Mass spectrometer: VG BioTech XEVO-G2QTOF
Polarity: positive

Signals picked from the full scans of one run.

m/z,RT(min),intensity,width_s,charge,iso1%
569.354,12.49,2.3e2,3,-,-
102.074,12.49,1.9e2,4,-,-
136.020,12.49,1.9e2,4,-,-
102.093,12.49,1.7e2,2,-,-
570.375,12.49,1.5e2,4,-,-
236.142,12.50,2.6e2,5,-,-
187.127,12.50,1.9e2,22,-,-
353.218,12.50,1.7e2,5,-,-
170.096,12.50,1.7e2,8,-,-
465.330,12.50,1.5e2,1,-,-
171.156,12.50,1.4e2,4,-,-
560.100,12.51,1.8e2,6,-,-
235.143,12.51,1.1e2,6,-,-
254.159,12.52,2.6e2,4,-,-
140.108,12.53,2.3e2,2,-,-
351.197,12.53,2.2e2,2,-,-
537.166,12.53,1.7e2,6,-,-
321.135,12.53,1.4e2,6,-,-
441.262,12.53,1.2e2,10,-,-
565.143,12.53,1.6e2,12,-,-
124.086,12.54,5.7e2,23,-,-
184.986,12.54,2.4e2,10,-,-
233.080,12.54,1.3e2,7,-,-
236.962,12.58,3.9e2,14,-,-
111.019,12.58,3.6e2,7,-,-
86.078,12.58,1.6e2,6,-,-
429.377,12.58,1.1e2,4,-,-
198.150,12.59,1.8e2,8,-,-
114.090,12.59,1.2e2,9,-,-
225.171,12.60,3.3e2,7,-,-
112.088,12.60,3.3e2,5,-,-
353.210,12.60,1.6e2,7,-,-
391.042,12.60,1.2e2,7,-,-
200.163,12.62,3.0e2,8,-,-
207.157,12.62,1.8e2,12,-,-
122.925,12.62,1.6e2,2,-,-
254.152,12.63,4.3e2,9,-,-
184.133,12.64,3.8e2,19,-,-
130.160,12.64,3.0e2,5,-,-
383.178,12.64,2.1e2,2,-,-
